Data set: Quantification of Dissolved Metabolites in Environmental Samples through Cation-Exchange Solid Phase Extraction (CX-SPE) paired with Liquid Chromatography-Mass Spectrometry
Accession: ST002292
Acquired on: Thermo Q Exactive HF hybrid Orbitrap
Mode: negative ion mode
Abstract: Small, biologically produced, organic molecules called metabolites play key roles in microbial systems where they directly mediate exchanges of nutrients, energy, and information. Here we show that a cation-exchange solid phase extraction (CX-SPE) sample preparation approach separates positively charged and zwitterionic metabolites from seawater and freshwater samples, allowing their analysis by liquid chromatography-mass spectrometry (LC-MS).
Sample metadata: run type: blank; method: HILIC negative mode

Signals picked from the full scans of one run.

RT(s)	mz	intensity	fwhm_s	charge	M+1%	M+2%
102	107.037	1.4e5	19	-	-	-
102	188.057	1.3e5	12	-	-	-
102	127.050	1.2e5	9	-	-	-
102	204.089	1.1e5	15	-	-	-
102	125.034	1.1e5	5	-	-	-
102	122.071	9.2e4	10	-	-	-
102	134.059	9.2e4	10	-	-	-
102	158.072	9.0e4	16	-	-	-
102	98.035	9.0e4	11	-	-	-
102	174.067	8.5e4	24	-	-	-
102	227.105	8.0e4	9	-	-	-
102	180.066	7.3e4	10	-	-	-
102	84.027	7.0e4	16	-	-	-
102	229.145	5.2e4	10	-	-	-
103	185.118	2.7e5	11	-	-	-
103	225.056	1.2e5	11	-	-	-
103	179.034	9.2e4	5	-	-	-
103	181.025	8.5e4	6	-	-	-
103	197.027	8.5e4	5	-	-	-
104	244.029	2.5e5	6	-	-	-
104	61.017	1.0e5	12	-	-	-
104	167.107	9.4e4	15	-	-	-
105	61.115	2.6e5	20	-	-	-
105	227.071	1.1e5	6	-	-	-
105	151.062	9.9e4	23	-	-	-
105	189.113	6.6e4	10	-	-	-
105	164.046	6.2e4	22	-	-	-
105	233.155	5.6e4	51	-	-	-
105	231.992	5.6e4	6	-	-	-
105	243.993	5.6e4	5	-	-	-
105	139.076	5.5e4	11	-	-	-
105	115.014	4.7e4	10	-	-	-
105	153.091	4.4e4	19	-	-	-
105	207.050	4.4e4	14	-	-	-
105	180.077	4.3e4	14	-	-	-
105	420.171	4.1e4	16	-	-	-
106	207.081	2.7e5	7	1	20	-
106	167.053	1.7e5	43	-	-	-
106	164.082	1.0e5	15	-	-	-
106	71.013	7.3e4	63	-	-	-
106	243.088	4.5e4	10	-	-	-
106	121.065	4.2e4	9	-	-	-
106	132.019	4.0e4	10	-	-	-
106	242.176	2.8e5	16	-	-	-
106	155.107	1.8e5	12	-	-	-
106	205.087	1.5e5	9	-	-	-
106	168.102	8.4e4	6	-	-	-
106	201.149	6.1e4	8	-	-	-
106	312.012	5.7e4	6	-	-	-
106	243.070	4.9e4	7	-	-	-
106	180.103	4.4e4	9	-	-	-
106	233.082	4.0e4	8	-	-	-
108	108.019	2.4e5	5	-	-	-
108	134.071	2.3e5	10	-	-	-
108	121.040	2.3e5	21	-	-	-
108	69.008	1.7e5	18	-	-	-
108	200.094	1.6e5	11	-	-	-
108	201.113	1.6e5	8	-	-	-
108	174.078	1.6e5	21	-	-	-
108	135.055	1.5e5	22	-	-	-
108	161.046	1.5e5	19	-	-	-
108	216.089	1.4e5	15	-	-	-
108	165.019	1.4e5	7	-	-	-
108	125.035	1.4e5	11	-	-	-
108	84.019	1.3e5	18	-	-	-
108	104.024	1.3e5	12	-	-	-
108	156.056	1.3e5	23	-	-	-
108	76.987	1.1e5	8	-	-	-
108	203.093	9.8e4	23	-	-	-
108	137.046	9.6e4	6	-	-	-
108	79.029	9.5e4	18	-	-	-
108	180.030	7.9e4	17	-	-	-
108	138.030	7.4e4	12	-	-	-
108	95.060	6.8e4	10	-	-	-
108	146.046	6.8e4	8	-	-	-
108	243.100	6.4e4	9	-	-	-
108	197.082	6.2e4	9	-	-	-
108	140.046	6.1e4	16	-	-	-
108	176.082	5.9e4	9	-	-	-
108	218.105	5.8e4	5	-	-	-
108	176.057	5.8e4	9	-	-	-
108	205.050	5.5e4	15	-	-	-
108	187.073	5.3e4	10	-	-	-
108	211.074	5.1e4	9	-	-	-
108	193.073	4.9e4	9	-	-	-
108	158.054	4.8e4	10	-	-	-
108	108.044	4.4e4	14	-	-	-
108	225.077	4.2e4	15	-	-	-
108	247.061	3.9e4	14	-	-	-
108	227.057	3.9e4	9	-	-	-
108	255.100	3.7e4	9	-	-	-
108	149.054	3.6e4	10	-	-	-
108	225.023	1.4e5	7	-	-	-
108	193.087	8.4e4	11	-	-	-
108	151.039	6.5e4	9	-	-	-
108	136.891	4.5e4	43	-	-	-
108	235.953	4.4e4	6	-	-	-
108	259.119	4.2e4	6	-	-	-
108	210.932	4.1e4	13	-	-	-
108	139.937	4.1e4	14	-	-	-
109	239.035	2.2e5	8	1	18	-
109	145.123	9.4e4	8	-	-	-
109	196.025	9.3e4	8	-	-	-
109	162.959	5.6e4	14	-	-	-
109	127.014	5.0e4	7	-	-	-
109	164.065	4.8e4	10	-	-	-
109	228.205	4.4e4	13	-	-	-
109	223.073	4.4e4	9	-	-	-
109	210.113	4.3e4	13	-	-	-
109	170.118	4.0e4	10	-	-	-
109	379.138	3.9e4	13	-	-	-
109	240.089	3.7e4	9	-	-	-
110	212.006	2.0e5	8	-	-	-
110	187.040	2.0e5	6	-	-	-
110	182.990	4.8e4	5	-	-	-
110	312.172	3.7e4	13	-	-	-
111	118.029	1.2e5	6	-	-	-
111	196.061	1.2e5	8	-	-	-
111	151.076	4.0e4	12	-	-	-
111	173.957	3.8e4	12	-	-	-
112	170.027	7.2e4	13	-	-	-
112	232.968	6.7e4	5	-	-	-
112	161.060	4.0e4	14	-	-	-
112	229.976	3.6e4	8	-	-	-
113	227.002	2.0e5	9	-	-	-
113	185.027	1.9e5	7	-	-	-
113	207.012	1.6e5	7	-	-	-
113	107.049	1.5e5	7	-	-	-
113	182.045	1.2e5	8	-	-	-
113	167.053	1.2e5	13	-	-	-
113	189.030	1.1e5	7	-	-	-
113	215.092	9.0e4	5	-	-	-
113	211.040	4.6e4	9	-	-	-
113	170.082	4.3e4	17	-	-	-
113	136.942	4.1e4	40	-	-	-
113	300.171	3.8e4	8	-	-	-
113	178.054	3.8e4	10	-	-	-
113	93.017	3.7e4	7	-	-	-
113	393.010	3.6e4	16	-	-	-
114	185.064	1.8e5	6	-	-	-
114	228.160	5.3e4	8	-	-	-
114	100.003	5.2e4	7	-	-	-
114	164.071	4.3e4	12	-	-	-
114	172.070	4.0e4	6	-	-	-
114	271.098	3.9e4	4	-	-	-
115	183.012	2.6e5	6	-	-	-
115	68.995	1.4e5	6	-	-	-
115	191.071	1.4e5	7	-	-	-
115	165.030	9.9e4	7	-	-	-
115	127.039	5.2e4	11	-	-	-
115	179.071	4.1e4	10	-	-	-
116	188.035	1.4e5	7	-	-	-
116	141.091	1.3e5	16	-	-	-
116	208.934	9.4e4	20	-	-	-
116	296.142	6.9e4	8	-	-	-
117	243.034	2.6e5	7	-	-	-
117	200.986	1.7e5	7	-	-	-
117	109.941	4.8e4	25	-	-	-
117	82.960	3.8e4	11	-	-	-
118	154.087	1.5e5	43	-	-	-
118	155.071	1.2e5	6	-	-	-
118	167.836	5.6e4	23	-	-	-
118	281.249	5.6e4	36	-	-	-
118	241.218	4.0e4	15	-	-	-
119	146.024	1.6e5	9	-	-	-
119	221.023	1.1e5	5	-	-	-
119	175.097	6.8e4	16	-	-	-
119	169.833	5.9e4	20	-	-	-
119	92.026	5.5e4	8	-	-	-
119	125.060	4.8e4	19	-	-	-
119	283.985	4.7e4	8	-	-	-
120	87.008	2.4e5	196	-	-	-
120	148.070	2.3e5	8	-	-	-
120	193.050	1.8e5	6	-	-	-
120	108.020	8.6e4	5	-	-	-
120	120.045	5.6e4	8	-	-	-
120	171.831	4.5e4	7	-	-	-
121	306.086	1.2e5	6	-	-	-
121	260.982	1.1e5	5	-	-	-
121	388.051	9.5e4	4	-	-	-
121	61.027	9.3e4	24	-	-	-
121	198.282	9.3e4	5	-	-	-
121	199.736	9.0e4	5	-	-	-
121	152.071	8.0e4	31	-	-	-
121	306.076	6.5e4	7	-	-	-
121	239.093	6.5e4	31	-	-	-
121	125.096	6.4e4	7	-	-	-
121	163.039	6.0e4	18	-	-	-
121	123.044	4.0e4	17	-	-	-
121	139.975	3.8e4	7	-	-	-
122	155.988	2.5e5	6	-	-	-
122	372.973	1.5e5	7	-	-	-
122	129.055	1.5e5	10	-	-	-
122	189.113	1.2e5	5	-	-	-
122	150.049	8.4e4	7	-	-	-
122	165.019	8.2e4	8	-	-	-
122	153.006	7.7e4	7	-	-	-
122	149.024	6.4e4	6	-	-	-
122	421.170	4.6e4	29	-	-	-
122	288.058	4.3e4	15	-	-	-
123	61.009	5.9e4	6	-	-	-
124	108.020	1.5e5	5	-	-	-
124	193.017	2.0e5	5	-	-	-
124	196.064	9.6e4	33	-	-	-
124	61.027	6.9e4	27	-	-	-
124	181.025	6.5e4	9	-	-	-
124	241.218	4.3e4	4	-	-	-
124	250.145	3.8e4	5	-	-	-
125	136.051	2.8e5	11	-	-	-
125	229.018	9.6e4	12	-	-	-
125	172.991	9.4e4	6	-	-	-
125	185.118	7.6e4	11	-	-	-
125	150.001	4.3e4	7	-	-	-
126	186.113	2.2e5	7	-	-	-
126	133.065	1.1e5	8	-	-	-
126	181.017	9.8e4	5	-	-	-
126	171.011	8.7e4	6	-	-	-
126	112.039	7.1e4	15	-	-	-
126	304.065	5.9e4	6	-	-	-
126	160.076	5.7e4	7	-	-	-
127	226.010	2.5e5	6	-	-	-
127	116.933	1.9e5	16	-	-	-
127	214.145	1.3e5	7	-	-	-
127	204.066	9.5e4	6	-	-	-
127	169.066	6.9e4	4	-	-	-
127	145.029	3.6e4	5	-	-	-
128	163.039	2.0e5	5	-	-	-
128	196.007	1.7e5	6	-	-	-
128	110.024	1.5e5	16	-	-	-
128	168.102	1.1e5	7	-	-	-
128	196.025	7.5e4	16	-	-	-
128	165.963	5.8e4	6	-	-	-
128	182.020	5.1e4	6	-	-	-
128	326.188	5.0e4	10	-	-	-
128	228.033	4.9e4	4	-	-	-
128	257.240	4.3e4	5	-	-	-
129	214.080	2.6e5	56	-	-	-
129	185.990	2.2e5	5	-	-	-
129	92.049	2.1e5	14	-	-	-
129	337.331	1.1e5	39	-	-	-
129	358.957	8.7e4	6	-	-	-
129	396.080	7.4e4	5	-	-	-
129	336.402	5.6e4	7	-	-	-
129	61.006	5.1e4	18	-	-	-
129	336.391	4.2e4	5	-	-	-
130	271.192	6.9e4	7	-	-	-
130	108.039	6.6e4	22	-	-	-
130	165.040	5.5e4	11	-	-	-
130	189.089	4.7e4	14	-	-	-
130	101.035	4.7e4	30	-	-	-
130	218.105	4.2e4	22	-	-	-
131	151.039	2.8e5	6	-	-	-
131	135.091	1.1e5	8	-	-	-
131	151.092	9.5e4	6	-	-	-
131	269.969	8.5e4	5	-	-	-
131	211.007	7.4e4	4	-	-	-
131	198.056	6.0e4	7	-	-	-
131	139.014	5.2e4	7	-	-	-
131	120.045	4.8e4	7	-	-	-
131	185.154	4.3e4	12	-	-	-
131	145.983	3.8e4	7	-	-	-
131	218.049	3.8e4	7	-	-	-
132	123.067	2.1e5	7	-	-	-
132	127.075	1.9e5	10	-	-	-
132	135.067	1.7e5	4	-	-	-
132	160.051	1.5e5	10	-	-	-
132	225.089	1.4e5	11	-	-	-
132	119.060	1.4e5	7	-	-	-
132	190.073	1.3e5	10	-	-	-
132	191.093	1.2e5	9	-	-	-
132	161.046	1.1e5	12	-	-	-
132	216.089	1.1e5	11	-	-	-
132	160.062	1.1e5	12	-	-	-
132	100.960	1.0e5	6	-	-	-
132	158.046	9.6e4	19	-	-	-
132	237.090	8.9e4	14	-	-	-
132	164.082	8.4e4	16	-	-	-
132	94.040	8.1e4	14	-	-	-
132	142.040	8.0e4	15	-	-	-
132	199.074	7.1e4	17	-	-	-
132	230.105	6.4e4	30	-	-	-
132	227.105	6.3e4	9	-	-	-
132	137.046	6.2e4	13	-	-	-
132	187.073	6.1e4	8	-	-	-
132	84.044	6.1e4	15	-	-	-
132	177.055	4.6e4	10	-	-	-
132	146.046	4.5e4	8	-	-	-
132	144.045	4.2e4	6	-	-	-
132	158.054	4.1e4	7	-	-	-
132	125.899	3.7e4	20	-	-	-
133	90.009	2.6e5	12	-	-	-
133	65.997	2.5e5	7	-	-	-
133	177.078	2.5e5	9	-	-	-
133	66.009	2.4e5	8	-	-	-
133	175.062	2.4e5	21	-	-	-
133	111.055	2.3e5	7	-	-	-
133	144.056	2.3e5	12	-	-	-
133	107.024	2.2e5	20	-	-	-
133	96.056	2.2e5	12	-	-	-
133	189.077	2.2e5	21	-	-	-
133	172.062	2.2e5	14	-	-	-
133	162.067	2.2e5	21	-	-	-
133	198.078	2.1e5	13	-	-	-
133	146.071	2.0e5	8	-	-	-
133	138.066	2.0e5	15	-	-	-
133	162.078	1.8e5	8	-	-	-
133	99.019	1.8e5	8	-	-	-
133	116.024	1.8e5	12	-	-	-
133	149.046	1.7e5	8	-	-	-
133	134.071	1.7e5	7	-	-	-
133	108.056	1.7e5	12	-	-	-
133	121.040	1.6e5	26	-	-	-
133	89.013	1.6e5	14	-	-	-
133	69.008	1.5e5	9	-	-	-
133	159.044	1.4e5	6	-	-	-
133	200.094	1.3e5	12	-	-	-
133	210.078	1.2e5	14	-	-	-
133	183.067	1.2e5	9	-	-	-
133	146.035	1.2e5	11	-	-	-
133	174.078	1.1e5	13	-	-	-
133	133.040	1.1e5	13	-	-	-
133	125.035	1.0e5	9	-	-	-
133	165.077	9.1e4	8	-	-	-
133	79.029	9.1e4	10	-	-	-
133	104.024	9.0e4	15	-	-	-
133	117.020	8.8e4	8	-	-	-
133	151.062	8.5e4	10	-	-	-
133	158.072	8.0e4	11	-	-	-
133	228.089	7.8e4	11	-	-	-
133	169.051	7.7e4	12	-	-	-
133	191.057	7.0e4	14	-	-	-
133	122.071	6.9e4	11	-	-	-
133	179.057	6.7e4	35	-	-	-
133	211.074	6.0e4	16	-	-	-
133	123.019	5.9e4	11	-	-	-
133	176.082	5.9e4	14	-	-	-
133	201.089	5.8e4	31	-	-	-
133	126.030	5.6e4	10	-	-	-
133	176.057	5.0e4	43	-	-	-
133	195.067	4.7e4	6	-	-	-
133	193.073	4.6e4	8	-	-	-
133	211.062	4.3e4	11	-	-	-
133	240.089	4.2e4	17	-	-	-
133	63.961	4.1e4	8	-	-	-
133	178.062	3.9e4	8	-	-	-
134	149.024	1.6e5	7	-	-	-
134	385.094	1.5e5	5	-	-	-
134	221.045	1.4e5	6	-	-	-
134	93.000	1.4e5	5	-	-	-
134	76.987	1.2e5	7	-	-	-
134	174.970	5.6e4	7	-	-	-
134	207.008	5.4e4	6	-	-	-
134	95.060	5.3e4	19	-	-	-
134	225.077	4.1e4	14	-	-	-
135	79.956	2.2e5	4	-	-	-
135	185.082	1.9e5	7	-	-	-
135	166.081	1.8e5	4	-	-	-
135	224.013	1.4e5	172	-	-	-
135	201.113	1.0e5	7	-	-	-
135	155.035	8.2e4	8	-	-	-
135	204.089	8.2e4	15	-	-	-
135	111.044	8.0e4	7	-	-	-
135	164.071	7.7e4	4	-	-	-
135	119.049	7.6e4	7	-	-	-
135	205.050	6.8e4	7	-	-	-
135	175.098	6.8e4	11	-	-	-
135	151.051	5.4e4	28	-	-	-
135	158.035	4.7e4	6	-	-	-
135	226.073	4.6e4	8	-	-	-
135	214.109	3.6e4	8	-	-	-
136	187.097	2.8e5	6	-	-	-
136	127.039	2.7e5	4	-	-	-
136	189.019	2.6e5	4	-	-	-
136	137.035	2.1e5	11	-	-	-
136	123.044	2.0e5	4	-	-	-
136	235.025	2.0e5	4	-	-	-
136	241.145	1.7e5	5	-	-	-
136	97.065	1.7e5	4	-	-	-
136	153.981	1.7e5	9	-	-	-
136	204.017	1.7e5	4	-	-	-
136	185.045	1.6e5	7	-	-	-
136	161.082	1.5e5	13	-	-	-
136	113.060	1.4e5	12	-	-	-
136	113.023	1.3e5	4	-	-	-
136	201.077	1.2e5	18	-	-	-
136	153.031	1.2e5	5	-	-	-
136	203.093	1.0e5	14	-	-	-
136	141.055	1.0e5	5	-	-	-
136	99.080	1.0e5	4	-	-	-
136	220.062	9.5e4	5	-	-	-
136	136.039	8.6e4	8	-	-	-
136	125.060	8.1e4	5	-	-	-
136	179.071	7.5e4	4	-	-	-
136	172.097	7.3e4	5	-	-	-
136	217.108	7.0e4	12	-	-	-
136	233.103	7.0e4	4	-	-	-
136	126.055	6.1e4	7	-	-	-
136	181.025	5.1e4	6	-	-	-
136	209.045	4.9e4	4	-	-	-
136	103.039	4.4e4	22	-	-	-
